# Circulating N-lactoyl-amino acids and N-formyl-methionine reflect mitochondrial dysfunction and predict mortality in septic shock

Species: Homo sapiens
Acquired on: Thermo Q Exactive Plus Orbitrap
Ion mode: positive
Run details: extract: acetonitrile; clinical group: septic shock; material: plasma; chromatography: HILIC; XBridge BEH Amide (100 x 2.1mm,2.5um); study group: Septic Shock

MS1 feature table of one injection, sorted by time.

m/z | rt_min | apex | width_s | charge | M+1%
553.059 | 3.66 | 3.6e5 | 18 | - | -
716.061 | 3.66 | 3.6e5 | 20 | - | -
503.050 | 3.66 | 3.6e5 | 18 | - | -
721.055 | 3.66 | 3.4e5 | 18 | - | -
551.062 | 3.66 | 3.1e5 | 16 | - | -
91.054 | 3.66 | 2.9e5 | 6 | - | -
79.228 | 3.66 | 2.9e5 | 19 | - | -
84.044 | 3.66 | 2.8e5 | 11 | - | -
495.062 | 3.66 | 2.5e5 | 19 | - | -
159.076 | 3.66 | 2.3e5 | 9 | - | -
607.059 | 3.66 | 2.0e5 | 15 | - | -
76.039 | 3.66 | 1.9e5 | 13 | - | -
605.061 | 3.66 | 1.8e5 | 23 | 1 | 44
124.039 | 3.66 | 1.7e5 | 15 | - | -
128.046 | 3.66 | 1.5e5 | 10 | - | -
98.060 | 3.66 | 1.4e5 | 14 | - | -
102.055 | 3.66 | 1.4e5 | 21 | - | -
447.051 | 3.66 | 1.3e5 | 16 | - | -
873.075 | 3.66 | 1.3e5 | 14 | 1 | 80
505.047 | 3.66 | 1.3e5 | 19 | - | -
158.081 | 3.66 | 1.2e5 | 14 | - | -
452.045 | 3.66 | 1.2e5 | 18 | - | -
662.060 | 3.66 | 1.2e5 | 26 | - | -
609.056 | 3.66 | 1.1e5 | 19 | - | -
79.672 | 3.66 | 1.1e5 | 11 | - | -
147.065 | 3.66 | 1.1e5 | 13 | - | -
247.108 | 3.66 | 1.0e5 | 5 | - | -
341.045 | 3.66 | 9.8e4 | 18 | - | -
136.076 | 3.66 | 9.3e4 | 7 | - | -
656.069 | 3.66 | 9.3e4 | 19 | - | -
603.065 | 3.66 | 8.3e4 | 29 | 1 | 57
100.039 | 3.66 | 8.1e4 | 20 | - | -
234.040 | 3.66 | 8.1e4 | 18 | - | -
90.055 | 3.66 | 7.8e4 | 21 | - | -
138.055 | 3.66 | 7.5e4 | 18 | - | -
420.550 | 3.66 | 7.4e4 | 13 | - | -
118.050 | 3.66 | 7.2e4 | 15 | - | -
132.066 | 3.66 | 7.2e4 | 21 | - | -
664.057 | 3.66 | 7.0e4 | 20 | - | -
180.066 | 3.66 | 6.9e4 | 10 | - | -
171.076 | 3.66 | 6.5e4 | 10 | - | -
871.077 | 3.66 | 5.9e4 | 13 | - | -
412.305 | 3.66 | 5.7e4 | 4 | - | -
417.555 | 3.66 | 5.6e4 | 16 | - | -
316.096 | 3.66 | 5.6e4 | 5 | - | -
141.999 | 3.66 | 5.5e4 | 10 | - | -
343.041 | 3.66 | 5.5e4 | 11 | - | -
443.057 | 3.66 | 5.3e4 | 8 | - | -
131.082 | 3.66 | 5.3e4 | 20 | - | -
105.034 | 3.66 | 5.2e4 | 10 | - | -
715.090 | 3.66 | 5.1e4 | 15 | - | -
449.048 | 3.66 | 5.1e4 | 23 | - | -
266.115 | 3.66 | 5.1e4 | 5 | - | -
145.061 | 3.66 | 5.0e4 | 10 | - | -
500.053 | 3.66 | 4.9e4 | 18 | - | -
173.092 | 3.66 | 4.8e4 | 8 | - | -
821.070 | 3.66 | 4.8e4 | 14 | - | -
366.549 | 3.66 | 4.7e4 | 15 | - | -
364.552 | 3.66 | 4.6e4 | 13 | - | -
870.078 | 3.66 | 4.4e4 | 20 | - | -
154.061 | 3.66 | 4.4e4 | 29 | - | -
71.037 | 3.66 | 4.3e4 | 18 | - | -
79.894 | 3.66 | 4.0e4 | 18 | - | -
714.566 | 3.66 | 3.9e4 | 14 | 1 | 67
471.556 | 3.66 | 3.9e4 | 11 | - | -
156.102 | 3.66 | 3.8e4 | 19 | - | -
113.046 | 3.66 | 3.7e4 | 18 | - | -
310.550 | 3.66 | 3.7e4 | 17 | - | -
313.545 | 3.66 | 3.6e4 | 17 | - | -
558.050 | 3.66 | 3.6e4 | 21 | - | -
548.065 | 3.66 | 3.6e4 | 14 | - | -
346.038 | 3.66 | 3.5e4 | 16 | - | -
416.556 | 3.66 | 3.3e4 | 11 | - | -
184.097 | 3.66 | 3.3e4 | 9 | - | -
95.086 | 3.66 | 3.0e4 | 33 | - | -
253.216 | 3.66 | 2.9e4 | 15 | - | -
143.064 | 3.66 | 2.8e4 | 19 | - | -
507.045 | 3.66 | 2.8e4 | 15 | - | -
217.107 | 3.68 | 3.3e5 | 6 | - | -
224.092 | 3.68 | 1.6e5 | 4 | - | -
332.243 | 3.68 | 1.4e5 | 10 | - | -
235.118 | 3.68 | 1.3e5 | 6 | - | -
301.118 | 3.68 | 1.2e5 | 14 | 1 | 17
141.066 | 3.68 | 1.2e5 | 14 | - | -
160.097 | 3.68 | 1.1e5 | 6 | - | -
252.144 | 3.68 | 9.8e4 | 4 | - | -
173.081 | 3.68 | 9.8e4 | 7 | - | -
319.129 | 3.68 | 9.7e4 | 5 | - | -
146.081 | 3.68 | 5.5e4 | 14 | - | -
113.071 | 3.68 | 5.0e4 | 74 | - | -
207.113 | 3.68 | 4.9e4 | 10 | - | -
126.055 | 3.68 | 4.7e4 | 32 | - | -
158.154 | 3.68 | 4.6e4 | 9 | - | -
302.102 | 3.68 | 4.5e4 | 9 | - | -
93.065 | 3.68 | 4.0e4 | 16 | - | -
174.076 | 3.68 | 4.0e4 | 18 | - | -
168.077 | 3.68 | 3.9e4 | 13 | - | -
178.086 | 3.68 | 3.9e4 | 5 | - | -
126.022 | 3.68 | 3.8e4 | 10 | - | -
154.050 | 3.68 | 3.7e4 | 10 | - | -
140.046 | 3.68 | 3.5e4 | 9 | - | -
95.024 | 3.68 | 3.5e4 | 27 | - | -
140.034 | 3.68 | 3.1e4 | 23 | - | -
283.008 | 3.68 | 2.9e4 | 9 | - | -
167.107 | 3.68 | 2.8e4 | 10 | - | -
188.128 | 3.70 | 5.0e5 | 4 | - | -
280.154 | 3.70 | 5.0e5 | 9 | 1 | 17
100.051 | 3.70 | 4.0e5 | 9 | - | -
152.057 | 3.70 | 3.4e5 | 9 | - | -
142.123 | 3.70 | 3.0e5 | 5 | - | -
319.165 | 3.70 | 2.3e5 | 9 | 1 | 16
203.049 | 3.70 | 1.8e5 | 4 | - | -
124.112 | 3.70 | 1.5e5 | 4 | - | -
169.061 | 3.70 | 1.5e5 | 14 | - | -
259.050 | 3.70 | 1.1e5 | 4 | - | -
153.091 | 3.70 | 9.4e4 | 5 | - | -
125.096 | 3.70 | 8.8e4 | 5 | - | -
170.970 | 3.70 | 8.6e4 | 9 | - | -
152.107 | 3.70 | 8.3e4 | 4 | - | -
190.107 | 3.70 | 8.0e4 | 15 | - | -
135.080 | 3.70 | 7.4e4 | 15 | - | -
107.086 | 3.70 | 7.4e4 | 6 | - | -
111.044 | 3.70 | 6.6e4 | 14 | - | -
155.070 | 3.70 | 6.5e4 | 34 | - | -
268.102 | 3.70 | 5.7e4 | 10 | - | -
171.102 | 3.70 | 4.2e4 | 5 | - | -
181.072 | 3.70 | 3.2e4 | 9 | - | -
199.083 | 3.70 | 3.0e4 | 18 | - | -
112.076 | 3.70 | 3.0e4 | 37 | - | -
113.060 | 3.73 | 3.2e5 | 5 | - | -
153.041 | 3.73 | 3.0e5 | 6 | - | -
240.102 | 3.73 | 1.7e5 | 7 | - | -
456.332 | 3.73 | 9.7e4 | 5 | - | -
103.050 | 3.73 | 7.1e4 | 7 | - | -
272.186 | 3.73 | 6.8e4 | 7 | - | -
204.123 | 3.73 | 2.9e4 | 18 | - | -
445.595 | 3.75 | 5.2e5 | 9 | 2 | 37
344.139 | 3.75 | 4.0e4 | 5 | - | -
293.098 | 3.75 | 3.2e4 | 6 | - | -
544.311 | 3.77 | 5.2e5 | 6 | 1 | 30
315.232 | 3.77 | 3.3e5 | 6 | 1 | 23
85.028 | 3.77 | 1.7e5 | 4 | - | -
297.221 | 3.77 | 1.7e5 | 9 | - | -
150.113 | 3.77 | 1.5e5 | 5 | - | -
351.253 | 3.77 | 1.3e5 | 5 | - | -
175.071 | 3.77 | 1.2e5 | 9 | - | -
333.242 | 3.77 | 1.2e5 | 5 | - | -
361.166 | 3.77 | 8.6e4 | 7 | - | -
527.285 | 3.77 | 5.7e4 | 5 | - | -
238.107 | 3.77 | 5.4e4 | 7 | - | -
102.066 | 3.77 | 3.7e4 | 9 | - | -
750.519 | 3.77 | 2.8e4 | 18 | - | -
155.082 | 3.77 | 2.8e4 | 32 | - | -
271.092 | 3.79 | 5.3e5 | 9 | 1 | 13
254.220 | 3.79 | 4.5e5 | 7 | - | -
196.060 | 3.79 | 4.4e5 | 5 | 1 | 10
256.224 | 3.79 | 1.6e5 | 7 | - | -
466.316 | 3.79 | 1.5e5 | 6 | - | -
393.223 | 3.79 | 1.0e5 | 9 | - | -
448.306 | 3.79 | 5.8e4 | 5 | - | -
448.196 | 3.79 | 5.2e4 | 5 | - | -
210.076 | 3.79 | 5.1e4 | 6 | - | -
239.106 | 3.79 | 4.8e4 | 15 | - | -
286.140 | 3.79 | 3.9e4 | 6 | - | -
413.069 | 3.79 | 3.3e4 | 16 | - | -
813.684 | 3.79 | 3.0e4 | 10 | - | -
163.133 | 3.79 | 3.0e4 | 41 | - | -
269.059 | 3.81 | 9.8e4 | 7 | - | -
204.087 | 3.81 | 8.6e4 | 6 | - | -
187.096 | 3.81 | 8.1e4 | 9 | - | -
182.081 | 3.81 | 7.6e4 | 18 | - | -
549.267 | 3.81 | 6.4e4 | 10 | 1 | 34
158.067 | 3.81 | 4.1e4 | 6 | - | -
346.131 | 3.81 | 3.9e4 | 9 | - | -
138.066 | 3.81 | 3.8e4 | 27 | - | -
101.060 | 3.81 | 3.6e4 | 32 | - | -
219.068 | 3.81 | 2.7e4 | 9 | - | -
337.142 | 3.83 | 2.6e5 | 11 | 1 | 14
128.071 | 3.83 | 2.4e5 | 10 | - | -
244.066 | 3.83 | 2.4e5 | 6 | - | -
156.077 | 3.83 | 1.9e5 | 9 | - | -
277.208 | 3.83 | 1.6e5 | 8 | - | -
186.113 | 3.83 | 1.5e5 | 9 | - | -
299.139 | 3.83 | 1.4e5 | 11 | 1 | 20
408.180 | 3.83 | 1.1e5 | 10 | - | -
180.102 | 3.83 | 1.0e5 | 9 | - | -
314.779 | 3.83 | 9.6e4 | 14 | - | -
180.087 | 3.83 | 7.6e4 | 9 | - | -
201.033 | 3.83 | 7.2e4 | 6 | - | -
243.069 | 3.83 | 7.0e4 | 5 | - | -
252.125 | 3.83 | 6.3e4 | 6 | - | -
312.155 | 3.83 | 6.1e4 | 11 | - | -
316.776 | 3.83 | 6.1e4 | 14 | - | -
250.988 | 3.83 | 6.0e4 | 9 | - | -
264.054 | 3.83 | 5.8e4 | 6 | - | -
221.092 | 3.83 | 5.4e4 | 10 | - | -
203.081 | 3.83 | 5.2e4 | 8 | - | -
312.782 | 3.83 | 5.1e4 | 17 | - | -
266.106 | 3.83 | 5.0e4 | 11 | - | -
189.069 | 3.83 | 4.9e4 | 9 | - | -
256.139 | 3.83 | 4.7e4 | 6 | - | -
290.106 | 3.83 | 3.9e4 | 11 | - | -
225.005 | 3.83 | 3.5e4 | 7 | - | -
274.792 | 3.83 | 3.2e4 | 11 | - | -
786.600 | 3.83 | 3.2e4 | 11 | - | -
722.016 | 3.83 | 3.0e4 | 8 | - | -
370.741 | 3.83 | 3.0e4 | 10 | - | -
223.054 | 3.83 | 2.9e4 | 10 | - | -
260.043 | 3.83 | 2.9e4 | 7 | - | -
154.086 | 3.83 | 2.8e4 | 29 | - | -
270.134 | 3.83 | 2.8e4 | 8 | - | -
120.066 | 3.83 | 2.8e4 | 13 | - | -
137.046 | 3.85 | 5.1e5 | 6 | - | -
100.022 | 3.85 | 4.6e5 | 6 | - | -
82.945 | 3.85 | 4.1e5 | 15 | - | -
298.115 | 3.85 | 3.4e5 | 6 | 1 | 11
104.071 | 3.85 | 3.3e5 | 29 | - | -
96.922 | 3.85 | 3.3e5 | 15 | - | -
100.112 | 3.85 | 3.3e5 | 29 | 1 | 7
162.055 | 3.85 | 2.7e5 | 5 | - | -
75.055 | 3.85 | 2.4e5 | 111 | - | -
266.139 | 3.85 | 2.1e5 | 8 | - | -
89.035 | 3.85 | 1.7e5 | 13 | - | -
196.865 | 3.85 | 1.5e5 | 14 | - | -
166.072 | 3.85 | 1.5e5 | 6 | - | -
198.862 | 3.85 | 1.5e5 | 15 | - | -
256.821 | 3.85 | 1.4e5 | 13 | - | -
249.021 | 3.85 | 1.3e5 | 5 | - | -
346.064 | 3.85 | 1.3e5 | 5 | - | -
142.098 | 3.85 | 1.3e5 | 8 | - | -
251.075 | 3.85 | 1.2e5 | 6 | - | -
269.088 | 3.85 | 1.1e5 | 6 | - | -
98.919 | 3.85 | 1.1e5 | 15 | - | -
360.069 | 3.85 | 1.0e5 | 4 | - | -
343.006 | 3.85 | 1.0e5 | 8 | - | -
112.896 | 3.85 | 9.6e4 | 15 | - | -
345.003 | 3.85 | 9.3e4 | 9 | - | -
254.824 | 3.85 | 9.2e4 | 14 | - | -
140.904 | 3.85 | 9.2e4 | 13 | - | -
118.065 | 3.85 | 7.4e4 | 6 | - | -
261.095 | 3.85 | 6.8e4 | 6 | - | -
258.818 | 3.85 | 6.5e4 | 14 | - | -
718.022 | 3.85 | 6.5e4 | 9 | - | -
272.795 | 3.85 | 6.5e4 | 11 | - | -
200.859 | 3.85 | 6.3e4 | 14 | - | -
716.025 | 3.85 | 6.2e4 | 10 | - | -
188.092 | 3.85 | 6.2e4 | 13 | - | -
341.009 | 3.85 | 5.9e4 | 8 | - | -
720.019 | 3.85 | 5.9e4 | 8 | - | -
217.068 | 3.85 | 5.8e4 | 5 | - | -
528.317 | 3.85 | 5.8e4 | 6 | - | -
183.076 | 3.85 | 5.2e4 | 20 | - | -
147.027 | 3.85 | 5.0e4 | 4 | - | -
349.958 | 3.85 | 4.8e4 | 5 | - | -
364.142 | 3.85 | 4.6e4 | 19 | - | -
270.798 | 3.85 | 4.6e4 | 14 | - | -
214.836 | 3.85 | 4.2e4 | 13 | - | -
302.196 | 3.85 | 4.1e4 | 8 | - | -
372.738 | 3.85 | 4.1e4 | 13 | - | -
347.000 | 3.85 | 3.9e4 | 10 | - | -
330.753 | 3.85 | 3.6e4 | 14 | - | -
105.001 | 3.85 | 3.6e4 | 5 | - | -
212.839 | 3.85 | 3.5e4 | 15 | - | -
388.712 | 3.85 | 3.4e4 | 13 | - | -
117.066 | 3.85 | 3.4e4 | 40 | - | -
114.893 | 3.85 | 3.3e4 | 11 | - | -
276.196 | 3.85 | 3.3e4 | 19 | - | -
374.735 | 3.85 | 3.1e4 | 14 | - | -
241.119 | 3.85 | 3.1e4 | 10 | - | -
200.092 | 3.85 | 3.0e4 | 13 | - | -
328.756 | 3.85 | 2.8e4 | 10 | - | -
714.028 | 3.85 | 2.7e4 | 5 | - | -
257.226 | 3.87 | 7.0e5 | 5 | 1 | 20
125.071 | 3.87 | 1.9e5 | 32 | - | -
173.103 | 3.87 | 1.7e5 | 8 | - | -
138.907 | 3.87 | 1.4e5 | 13 | - | -
535.288 | 3.87 | 1.4e5 | 5 | - | -
223.088 | 3.87 | 9.3e4 | 6 | - | -
173.129 | 3.87 | 6.8e4 | 9 | - | -
291.069 | 3.87 | 6.0e4 | 5 | - | -
347.961 | 3.87 | 4.7e4 | 6 | - | -
101.035 | 3.87 | 4.6e4 | 63 | - | -
557.270 | 3.87 | 4.5e4 | 5 | - | -
530.333 | 3.87 | 4.5e4 | 5 | - | -
735.500 | 3.87 | 4.2e4 | 10 | - | -
148.097 | 3.87 | 4.2e4 | 5 | - | -
477.285 | 3.87 | 3.2e4 | 5 | - | -
165.066 | 3.87 | 2.7e4 | 22 | - | -
171.063 | 3.89 | 7.0e4 | 5 | - | -
320.097 | 3.89 | 5.0e4 | 6 | - | -
190.077 | 3.89 | 4.3e4 | 9 | - | -
368.254 | 3.91 | 2.8e5 | 11 | 2 | 51
430.316 | 3.91 | 1.4e5 | 5 | 1 | 22
170.081 | 3.91 | 7.4e4 | 12 | - | -
134.027 | 3.91 | 7.2e4 | 7 | - | -
319.129 | 3.91 | 5.1e4 | 5 | - | -
168.066 | 3.91 | 5.1e4 | 5 | - | -
88.022 | 3.91 | 3.4e4 | 23 | - | -
219.084 | 3.94 | 6.9e5 | 8 | 1 | 7
339.038 | 3.94 | 3.6e4 | 15 | - | -
238.071 | 3.96 | 3.7e4 | 8 | - | -
236.998 | 3.96 | 3.5e4 | 8 | - | -
129.102 | 3.96 | 3.3e4 | 38 | - | -
313.100 | 3.96 | 3.3e4 | 10 | - | -
162.113 | 3.98 | 8.2e4 | 9 | - | -
107.967 | 3.98 | 7.7e4 | 9 | - | -
158.027 | 3.98 | 5.2e4 | 5 | - | -
416.593 | 3.98 | 5.0e4 | 9 | - | -
275.106 | 3.98 | 3.2e4 | 5 | - | -
154.050 | 3.98 | 3.0e4 | 8 | - | -
367.094 | 3.98 | 2.7e4 | 12 | - | -
128.954 | 4.00 | 1.2e5 | 6 | - | -
307.020 | 4.02 | 3.6e5 | 5 | - | -
104.992 | 4.02 | 2.6e5 | 15 | - | -
364.978 | 4.02 | 1.1e5 | 5 | - | -
200.997 | 4.02 | 1.1e5 | 22 | - | -
157.047 | 4.02 | 9.6e4 | 5 | - | -
205.051 | 4.02 | 6.3e4 | 8 | - | -
157.975 | 4.02 | 4.3e4 | 17 | - | -
197.001 | 4.02 | 3.7e4 | 12 | - | -
146.060 | 4.04 | 8.0e5 | 6 | 1 | 18
265.035 | 4.04 | 3.4e5 | 7 | - | -
157.076 | 4.04 | 3.3e5 | 6 | - | -
244.154 | 4.04 | 2.9e5 | 7 | - | -
183.069 | 4.04 | 1.4e5 | 11 | - | -
175.086 | 4.04 | 1.4e5 | 8 | - | -
533.091 | 4.04 | 9.3e4 | 5 | - | -
176.038 | 4.04 | 5.4e4 | 5 | - | -
525.330 | 4.04 | 5.2e4 | 5 | - | -
195.121 | 4.04 | 3.9e4 | 38 | - | -
81.053 | 4.04 | 3.1e4 | 44 | - | -
196.108 | 4.06 | 5.4e5 | 7 | - | -
475.133 | 4.06 | 4.3e5 | 7 | 1 | 24
130.065 | 4.06 | 3.9e5 | 7 | - | -
206.095 | 4.06 | 3.3e5 | 7 | - | -
170.060 | 4.06 | 2.5e5 | 6 | - | -
701.204 | 4.06 | 2.0e5 | 5 | 1 | 33
679.222 | 4.06 | 1.1e5 | 5 | 1 | 54
221.092 | 4.06 | 8.1e4 | 5 | - | -
218.092 | 4.06 | 7.9e4 | 14 | - | -
219.076 | 4.06 | 7.3e4 | 4 | - | -
74.023 | 4.06 | 6.7e4 | 5 | - | -
144.081 | 4.08 | 8.0e5 | 8 | 1 | 14
431.169 | 4.08 | 3.9e5 | 6 | - | -
560.306 | 4.08 | 3.4e5 | 6 | 1 | 35
526.301 | 4.08 | 3.1e5 | 5 | - | -
271.075 | 4.08 | 2.6e5 | 5 | - | -
293.056 | 4.08 | 2.3e5 | 5 | - | -
126.012 | 4.08 | 2.2e5 | 6 | - | -
117.057 | 4.08 | 2.2e5 | 7 | - | -
565.261 | 4.08 | 1.8e5 | 5 | - | -
394.995 | 4.08 | 1.8e5 | 6 | - | -
338.150 | 4.08 | 1.7e5 | 5 | - | -
351.031 | 4.08 | 1.7e5 | 6 | - | -
143.073 | 4.08 | 1.5e5 | 7 | - | -
73.076 | 4.08 | 1.3e5 | 44 | - | -
189.068 | 4.08 | 1.3e5 | 6 | - | -
531.256 | 4.08 | 1.3e5 | 6 | - | -
380.256 | 4.08 | 1.2e5 | 18 | - | -
453.151 | 4.08 | 1.0e5 | 5 | - | -
142.065 | 4.08 | 9.7e4 | 6 | - | -
228.076 | 4.08 | 8.8e4 | 7 | - | -
224.095 | 4.08 | 7.8e4 | 32 | - | -
170.092 | 4.08 | 7.5e4 | 9 | - | -
133.084 | 4.08 | 7.1e4 | 5 | - | -
782.568 | 4.08 | 5.8e4 | 14 | - | -
115.095 | 4.08 | 5.6e4 | 26 | - | -
118.123 | 4.10 | 8.9e5 | 11 | 1 | 7
281.031 | 4.10 | 4.0e5 | 5 | - | -
436.122 | 4.10 | 3.0e5 | 7 | 1 | 33
87.055 | 4.10 | 2.1e5 | 12 | - | -
337.142 | 4.10 | 1.9e5 | 21 | - | -
220.108 | 4.10 | 1.7e5 | 32 | - | -
156.102 | 4.10 | 1.4e5 | 5 | - | -
260.047 | 4.10 | 1.4e5 | 5 | - | -
308.173 | 4.10 | 1.3e5 | 8 | - | -
662.192 | 4.10 | 1.0e5 | 5 | - | -
200.140 | 4.10 | 9.8e4 | 11 | - | -
501.198 | 4.10 | 8.8e4 | 15 | - | -
85.028 | 4.10 | 8.3e4 | 3 | - | -
494.080 | 4.10 | 8.3e4 | 8 | - | -
128.107 | 4.10 | 7.8e4 | 9 | - | -
147.113 | 4.10 | 6.8e4 | 9 | - | -
446.135 | 4.10 | 6.6e4 | 8 | - | -
206.067 | 4.10 | 6.4e4 | 27 | - | -
312.155 | 4.10 | 5.4e4 | 19 | - | -
173.092 | 4.10 | 5.1e4 | 20 | - | -
112.087 | 4.10 | 5.1e4 | 26 | - | -
142.061 | 4.10 | 4.9e4 | 39 | - | -
291.031 | 4.10 | 4.9e4 | 9 | - | -
392.287 | 4.10 | 4.6e4 | 45 | - | -
91.054 | 4.12 | 7.3e5 | 7 | 1 | 8
94.065 | 4.12 | 6.2e5 | 5 | - | -
190.086 | 4.12 | 5.7e5 | 7 | - | -
207.113 | 4.12 | 3.2e5 | 7 | - | -
77.038 | 4.12 | 3.2e5 | 7 | - | -
93.070 | 4.12 | 2.4e5 | 7 | - | -
148.076 | 4.12 | 1.7e5 | 6 | - | -
102.046 | 4.12 | 1.7e5 | 7 | - | -
105.070 | 4.12 | 1.6e5 | 6 | - | -
